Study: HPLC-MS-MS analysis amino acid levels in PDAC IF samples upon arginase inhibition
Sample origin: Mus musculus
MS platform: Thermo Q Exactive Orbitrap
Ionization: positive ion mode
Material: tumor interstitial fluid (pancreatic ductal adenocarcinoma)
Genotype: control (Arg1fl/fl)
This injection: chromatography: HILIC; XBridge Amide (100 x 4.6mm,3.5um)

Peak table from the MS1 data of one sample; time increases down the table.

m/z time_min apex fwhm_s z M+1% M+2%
446.3831 3.60 5.7e5 11 1 31 -
427.2350 3.60 3.8e5 11 1 22 -
354.3361 3.60 3.5e5 13 1 26 -
437.2054 3.60 3.3e5 7 - - -
359.3151 3.60 3.0e5 13 1 23 -
421.2323 3.60 2.6e5 13 - - -
422.3103 3.60 2.5e5 10 - - -
332.1487 3.60 2.4e5 10 - - -
336.3103 3.60 1.8e5 20 - - -
467.3125 3.60 1.7e5 7 - - -
424.2815 3.60 1.6e5 7 - - -
409.2802 3.60 1.5e5 15 - - -
392.2538 3.60 1.4e5 13 - - -
429.3564 3.60 1.3e5 8 - - -
448.3623 3.60 1.2e5 17 - - -
457.2455 3.60 1.2e5 10 - - -
411.3457 3.60 1.2e5 8 - - -
364.3416 3.60 1.1e5 13 - - -
412.3894 3.60 1.1e5 8 - - -
452.3942 3.60 1.0e5 8 - - -
450.3069 3.60 9.8e4 13 - - -
328.3206 3.60 9.8e4 15 - - -
313.1432 3.60 8.4e4 10 - - -
471.3663 3.60 7.4e4 10 - - -
452.3364 3.60 7.2e4 8 - - -
355.2238 3.60 5.2e4 8 - - -
254.2112 3.60 5.0e4 8 - - -
392.2911 3.60 4.7e4 11 - - -
352.3205 3.62 4.8e5 13 1 22 -
439.2810 3.62 3.5e5 10 1 31 -
336.3256 3.62 2.4e5 14 1 33 -
394.3524 3.62 2.0e5 14 - - -
357.1109 3.62 1.6e5 12 - - -
407.1376 3.62 1.6e5 8 - - -
423.3078 3.62 1.6e5 14 - - -
343.1537 3.62 1.4e5 11 - - -
459.3787 3.62 1.4e5 7 - - -
350.3261 3.62 1.4e5 15 - - -
149.0596 3.62 1.4e5 10 - - -
437.3204 3.62 1.3e5 12 - - -
315.1223 3.62 1.3e5 10 - - -
494.2061 3.62 1.3e5 8 - - -
443.2400 3.62 1.2e5 5 - - -
430.2220 3.62 1.2e5 14 - - -
393.3198 3.62 1.1e5 7 - - -
326.3050 3.62 9.5e4 10 - - -
353.0781 3.62 8.9e4 6 - - -
236.2218 3.62 8.5e4 14 - - -
445.6345 3.62 7.9e4 13 - - -
422.1852 3.62 7.5e4 6 - - -
466.4089 3.62 7.0e4 10 - - -
437.1490 3.62 6.1e4 8 - - -
409.3200 3.62 5.2e4 7 - - -
389.0950 3.62 5.1e4 11 - - -
314.2681 3.62 4.6e4 8 - - -
119.0808 3.64 2.3e5 5 - - -
243.1013 3.64 1.6e5 11 - - -
219.1954 3.64 8.8e4 5 - - -
361.2334 3.64 7.5e4 10 - - -
291.1925 3.64 6.6e4 7 - - -
286.2011 3.64 6.1e4 8 - - -
331.2837 3.67 5.2e5 12 1 15 -
340.0844 3.67 3.6e5 14 1 22 -
369.1821 3.67 3.0e5 10 - - -
401.3252 3.67 3.0e5 11 - - -
383.3153 3.67 2.7e5 11 - - -
438.3782 3.67 2.5e5 12 - - -
424.3624 3.67 1.9e5 15 - - -
165.0756 3.67 1.7e5 12 - - -
98.3201 3.67 1.6e5 13 - - -
429.2265 3.67 1.2e5 12 - - -
378.3575 3.67 1.2e5 15 - - -
462.3528 3.67 9.7e4 11 - - -
473.3197 3.67 9.6e4 21 - - -
108.5765 3.67 7.4e4 10 - - -
407.3007 3.67 6.6e4 19 - - -
337.3136 3.67 6.3e4 10 - - -
299.2577 3.69 5.8e5 11 1 20 -
299.1484 3.69 5.4e5 12 - - -
482.4047 3.69 3.1e5 10 - - -
103.8014 3.69 3.1e5 11 - - -
67.0417 3.69 2.6e5 27 - - -
253.2524 3.69 2.6e5 10 - - -
380.3369 3.69 2.4e5 19 - - -
468.3890 3.69 2.3e5 11 - - -
478.3729 3.69 2.1e5 13 - - -
459.3071 3.69 1.8e5 11 - - -
489.3178 3.69 1.8e5 10 - - -
429.2518 3.69 1.7e5 17 1 33 -
474.4143 3.69 1.5e5 18 - - -
445.2920 3.69 1.3e5 8 - - -
279.1223 3.69 1.3e5 14 - - -
353.2682 3.69 1.3e5 11 - - -
129.0545 3.69 1.2e5 14 - - -
115.0541 3.69 1.2e5 12 - - -
97.5790 3.69 1.1e5 11 - - -
403.3421 3.69 1.0e5 10 - - -
370.3309 3.69 1.0e5 11 - - -
300.2892 3.69 1.0e5 15 - - -
484.3652 3.69 9.8e4 12 - - -
440.3419 3.69 9.4e4 17 - - -
277.1066 3.69 9.3e4 11 - - -
388.3413 3.69 9.0e4 13 - - -
104.0522 3.69 8.2e4 11 - - -
347.3345 3.69 4.6e4 17 - - -
172.1152 3.71 3.2e5 20 - - -
308.2793 3.71 1.9e5 8 - - -
265.2525 3.71 1.8e5 11 - - -
132.0807 3.71 1.7e5 10 - - -
388.3049 3.71 1.4e5 8 - - -
107.0854 3.71 1.3e5 8 - - -
496.4197 3.71 1.3e5 13 - - -
113.2902 3.71 1.2e5 14 - - -
84.0573 3.71 1.1e5 237 - - -
351.2430 3.71 1.0e5 7 - - -
131.0814 3.71 9.6e4 21 - - -
127.0388 3.71 9.2e4 14 - - -
366.3212 3.71 7.9e4 7 - - -
105.8979 3.71 7.3e4 10 - - -
476.3205 3.71 5.4e4 19 - - -
415.2343 3.74 6.4e5 12 - - -
327.2527 3.74 5.5e5 10 1 21 -
383.2188 3.74 5.4e5 11 1 23 -
108.0580 3.74 3.7e5 11 - - -
341.3047 3.74 3.4e5 10 - - -
367.2453 3.74 3.4e5 12 1 20 -
133.0645 3.74 3.1e5 14 - - -
413.2671 3.74 2.7e5 11 - - -
396.3309 3.74 2.1e5 10 - - -
400.3785 3.74 2.1e5 8 - - -
176.1068 3.74 1.8e5 11 - - -
440.3574 3.74 1.5e5 10 - - -
117.0697 3.74 1.5e5 14 - - -
414.2690 3.74 1.2e5 10 - - -
118.3145 3.74 9.6e4 15 - - -
108.3088 3.74 9.5e4 8 - - -
69.0319 3.74 6.5e4 10 - - -
205.1433 3.74 4.7e4 8 - - -
397.2925 3.76 3.6e5 14 1 22 -
419.3723 3.76 3.4e5 8 - - -
339.2889 3.76 3.2e5 11 1 21 -
121.0647 3.76 3.2e5 10 - - -
384.7722 3.76 3.1e5 11 2 64 -
118.0650 3.76 2.6e5 17 - - -
345.2632 3.76 2.2e5 12 - - -
460.3989 3.76 2.1e5 8 - - -
344.3156 3.76 2.1e5 10 - - -
455.3132 3.76 2.0e5 10 - - -
257.0571 3.76 1.8e5 11 - - -
482.2061 3.76 1.7e5 8 - - -
352.3056 3.76 1.6e5 11 - - -
256.2269 3.76 1.5e5 12 - - -
105.0693 3.76 1.5e5 10 - - -
308.2216 3.76 1.4e5 12 - - -
484.3834 3.76 1.3e5 11 - - -
313.2730 3.76 1.2e5 19 - - -
300.1522 3.76 1.2e5 10 - - -
147.0651 3.76 1.1e5 15 - - -
460.2686 3.76 1.1e5 18 - - -
230.1749 3.76 9.6e4 8 - - -
491.3735 3.76 6.4e4 8 - - -
195.1379 3.76 6.1e4 8 - - -
381.3394 3.76 6.0e4 19 - - -
388.2136 3.76 5.0e4 15 - - -
155.1065 3.76 4.8e4 13 - - -
248.1695 3.76 4.5e4 13 - - -
267.1225 3.78 6.6e5 10 1 15 -
316.2842 3.78 3.8e5 10 - - -
356.3518 3.78 2.9e5 11 1 24 -
372.3468 3.78 2.7e5 12 - - -
439.3383 3.78 2.5e5 11 - - -
432.3672 3.78 2.4e5 8 - - -
417.3578 3.78 2.2e5 8 - - -
427.3023 3.78 2.2e5 10 - - -
405.3203 3.78 2.0e5 10 - - -
400.2468 3.78 1.7e5 6 - - -
149.0960 3.78 1.7e5 12 - - -
225.1958 3.78 1.6e5 7 - - -
281.1016 3.78 1.2e5 10 - - -
295.0128 3.78 1.1e5 11 - - -
369.1690 3.78 1.1e5 8 - - -
480.8145 3.78 8.7e4 10 - - -
101.0504 3.78 7.4e4 8 - - -
279.0388 3.78 6.7e4 8 - - -
61.0399 3.78 6.2e4 237 - - -
297.1329 3.81 6.9e5 12 1 14 -
315.1101 3.81 3.9e5 13 - - -
371.2789 3.81 3.7e5 14 1 21 -
343.1873 3.81 3.3e5 10 - - -
441.3539 3.81 2.6e5 12 - - -
443.2765 3.81 2.6e5 11 1 35 -
469.1616 3.81 2.6e5 14 1 29 -
192.1381 3.81 2.3e5 10 - - -
261.1096 3.81 1.4e5 11 - - -
80.9478 3.81 1.4e5 7 - - -
477.3568 3.81 1.2e5 7 - - -
485.1931 3.81 1.2e5 15 - - -
438.2971 3.81 1.1e5 5 - - -
473.2183 3.81 1.0e5 7 - - -
450.2005 3.81 1.0e5 7 - - -
414.2845 3.81 9.3e4 7 - - -
369.2628 3.81 8.1e4 14 - - -
381.1439 3.81 7.9e4 5 - - -
320.0652 3.81 6.2e4 8 - - -
448.2316 3.83 6.7e5 13 1 25 -
429.2968 3.83 5.5e5 11 1 28 -
406.3517 3.83 1.5e5 10 - - -
239.1277 3.83 1.4e5 14 - - -
436.2815 3.83 1.2e5 10 - - -
263.0814 3.83 1.1e5 7 - - -
401.2403 3.83 8.5e4 7 - - -
411.2867 3.83 6.7e4 8 - - -
401.2657 3.83 6.3e4 7 - - -
98.9187 3.83 6.0e4 15 - - -
229.1797 3.83 5.0e4 8 - - -
288.2531 3.85 5.1e5 8 - - -
250.1776 3.85 3.5e5 8 - - -
418.1857 3.85 3.5e5 8 1 25 -
381.1588 3.85 2.2e5 10 - - -
463.3429 3.85 1.8e5 8 2 67 -
441.3289 3.85 1.6e5 10 2 54 -
376.1750 3.85 1.4e5 8 - - -
365.1849 3.85 1.4e5 13 - - -
401.1587 3.85 1.4e5 10 - - -
370.2772 3.85 1.3e5 7 - - -
410.2662 3.85 1.1e5 7 - - -
485.8563 3.85 1.1e5 7 - - -
422.3012 3.85 1.1e5 6 - - -
211.1692 3.85 1.0e5 10 - - -
198.0524 3.85 9.2e4 16 - - -
146.0187 3.85 8.7e4 16 - - -
341.1846 3.85 8.6e4 10 - - -
114.8926 3.85 8.1e4 8 - - -
411.2717 3.85 7.4e4 8 - - -
385.2913 3.85 6.8e4 7 - - -
478.3285 3.85 6.8e4 8 - - -
269.1284 3.85 6.5e4 6 - - -
341.1720 3.85 5.8e4 10 - - -
277.0835 3.85 5.6e4 7 - - -
193.1585 3.85 5.6e4 8 - - -
427.2455 3.85 5.3e4 10 - - -
60.0635 3.85 5.0e4 17 - - -
206.0772 3.85 5.0e4 11 - - -
266.1516 3.87 4.0e5 10 1 11 -
286.2486 3.87 3.1e5 8 - - -
112.8956 3.87 3.0e5 13 - - -
403.1749 3.87 1.8e5 11 - - -
344.2613 3.87 1.7e5 8 - - -
357.1588 3.87 1.4e5 10 - - -
439.1144 3.87 1.3e5 7 - - -
247.1439 3.87 1.2e5 7 - - -
456.3159 3.87 1.0e5 14 - - -
489.2587 3.87 9.6e4 10 - - -
252.1359 3.87 8.9e4 6 - - -
471.3387 3.87 7.1e4 8 - - -
184.1807 3.87 5.9e4 7 - - -
272.2332 3.87 5.6e4 7 - - -
223.0582 3.87 5.2e4 11 - - -
412.2897 3.87 5.2e4 9 - - -
320.2062 3.87 5.0e4 7 - - -
382.2586 3.87 4.6e4 7 - - -
153.0903 3.87 3.0e4 6 - - -
316.3206 3.90 7.6e5 9 1 19 -
420.2013 3.90 4.6e5 9 1 26 -
316.2114 3.90 3.0e5 9 1 14 -
441.1304 3.90 1.9e5 9 - - -
283.1174 3.90 1.2e5 9 - - -
461.2275 3.90 9.5e4 7 - - -
289.9283 3.90 8.9e4 6 - - -
151.0865 3.90 8.3e4 9 - - -
190.1257 3.90 7.9e4 6 - - -
273.9546 3.90 7.5e4 6 - - -
427.3264 3.90 7.4e4 6 - - -
236.1618 3.90 7.0e4 6 - - -
369.2743 3.90 6.3e4 9 - - -
166.0861 3.92 2.0e5 16 - - -
233.0783 3.92 1.0e5 9 - - -
115.0753 3.92 9.2e4 16 - - -
211.0963 3.92 8.7e4 10 - - -
303.2315 3.92 8.5e4 6 - - -
254.2477 3.92 7.9e4 7 - - -
449.3082 3.92 7.0e4 9 2 58 -
493.3336 3.92 5.4e4 6 - - -
288.1803 3.92 4.8e4 6 - - -
368.2635 3.92 4.4e4 6 - - -
454.2790 3.92 4.3e4 20 - - -
465.3773 3.92 3.9e4 7 - - -
483.4076 3.92 3.5e4 6 - - -
172.1331 3.95 4.3e5 10 - - -
485.3564 3.95 3.1e5 13 1 22 -
390.0709 3.95 7.6e4 7 - - -
442.3002 3.95 6.5e4 17 2 43 -
420.2867 3.95 6.2e4 13 - - -
384.2947 3.95 4.5e4 7 - - -
471.3211 3.95 4.3e4 6 2 85 -
149.1172 3.95 3.5e4 15 - - -
479.3364 3.95 2.6e4 6 - - -
240.2320 3.97 8.7e4 9 - - -
146.0599 3.97 7.3e4 15 - - -
398.2743 3.97 5.3e4 14 - - -
464.3130 3.97 5.0e4 9 2 44 -
238.1201 3.97 4.0e4 11 - - -
450.3160 3.97 3.6e4 11 - - -
431.2662 3.97 3.6e4 12 - - -
180.1018 3.97 3.0e4 12 - - -
198.1276 4.05 1.9e5 14 1 14 -
184.0732 4.05 1.4e5 12 - - -
243.1827 4.05 6.6e4 14 - - -
413.2793 4.05 4.5e4 11 - - -
100.0393 4.05 4.4e4 25 - - -
472.3284 4.05 4.3e4 12 2 47 -
494.3417 4.05 3.9e4 14 2 56 -
216.1956 4.05 3.4e4 15 - - -
354.2481 4.05 2.7e4 11 - - -
310.2221 4.05 2.6e4 12 - - -
90.0913 4.07 2.7e5 20 - - -
124.9998 4.07 5.5e4 12 - - -
86.0236 4.07 3.6e4 21 - - -
283.1538 4.07 3.4e4 15 - - -
435.2934 4.07 3.0e4 9 2 49 -
134.0712 4.10 9.6e4 15 - - -
146.1175 4.10 7.3e4 15 - - -
443.3078 4.10 7.1e4 11 2 51 -
255.0651 4.10 6.3e4 12 - - -
486.3267 4.10 6.1e4 14 - - -
264.1804 4.10 6.0e4 18 - - -
402.3935 4.10 5.7e4 9 - - -
229.1434 4.10 5.4e4 18 - - -
421.2956 4.10 4.7e4 9 2 45 -
434.7792 4.10 3.3e4 9 - - -
153.1346 4.10 3.2e4 12 - - -
219.1127 4.10 3.2e4 12 - - -
148.0426 4.10 2.9e4 14 - - -
463.2298 4.10 2.6e4 12 - - -
419.1695 4.13 3.9e5 11 1 25 -
436.1960 4.13 2.6e5 12 1 23 -
465.3209 4.13 8.9e4 11 2 56 -
487.3340 4.13 8.1e4 11 2 42 -
398.7611 4.13 5.1e4 11 - - -
109.1012 4.13 4.7e4 21 - - -
326.3777 4.15 6.7e5 9 1 22 -
212.2008 4.15 2.3e5 12 1 12 -
401.1589 4.15 1.0e5 12 1 29 -
283.1173 4.15 1.0e5 12 - - -
113.0961 4.15 7.1e4 17 - - -
251.1852 4.15 7.0e4 12 - - -
127.1117 4.15 3.3e4 18 - - -
330.3363 4.18 4.7e5 9 1 21 -
205.0641 4.18 3.1e5 12 1 8 -
457.1253 4.18 9.6e4 12 - - -
263.2001 4.18 8.2e4 10 - - -
428.2848 4.18 5.9e4 14 - - -
384.2584 4.18 4.0e4 12 - - -
441.1511 4.18 3.9e4 9 - - -
340.2326 4.18 3.4e4 7 - - -
181.0199 4.18 3.2e4 12 - - -
289.1408 4.18 2.8e4 9 - - -
405.1883 4.18 2.6e4 9 - - -
466.1746 4.20 2.9e5 9 - - -
458.3135 4.20 1.4e5 12 2 51 -
436.3006 4.20 1.4e5 12 2 45 -
414.2872 4.20 1.1e5 12 2 40 -
285.1098 4.20 6.7e4 15 - - -
303.1329 4.20 5.8e4 9 - - -
472.3109 4.20 4.9e4 12 - - -
201.1232 4.20 4.9e4 12 - - -
493.2405 4.20 3.7e4 9 - - -
345.1307 4.20 3.3e4 15 - - -
367.1527 4.20 3.2e4 12 - - -
223.1076 4.20 3.2e4 12 - - -
449.2140 4.20 2.9e4 7 - - -
319.0941 4.20 2.9e4 7 - - -
316.3206 4.22 3.3e5 9 1 19 -
108.0807 4.22 2.1e5 15 - - -
480.3266 4.22 1.2e5 10 2 56 -
488.3422 4.22 7.2e4 10 - - -
368.4244 4.22 6.9e4 7 - - -
319.1067 4.22 5.1e4 9 - - -
289.2271 4.22 4.0e4 6 - - -
422.3471 4.22 4.0e4 9 - - -
444.3154 4.22 3.9e4 12 - - -
443.2761 4.22 3.7e4 6 - - -
468.7779 4.22 3.3e4 7 - - -
259.1763 4.22 3.1e4 7 - - -
181.0219 4.22 3.1e4 10 - - -
238.1315 4.22 3.0e4 7 - - -
465.2454 4.22 2.9e4 9 - - -
81.0472 4.22 2.8e4 17 - - -
458.4194 4.22 2.6e4 9 - - -
120.9662 4.25 7.6e5 12 - - -
313.3210 4.25 5.4e5 9 1 19 -
286.3102 4.25 2.3e5 9 1 17 -
401.0864 4.25 5.1e4 7 - - -
269.1356 4.25 4.0e4 17 - - -
401.1936 4.25 3.9e4 13 - - -
439.1848 4.25 3.7e4 6 - - -
351.1928 4.25 3.3e4 7 - - -
376.9318 4.25 3.3e4 13 - - -
369.1417 4.25 3.0e4 7 - - -
106.0862 4.25 2.9e4 13 - - -
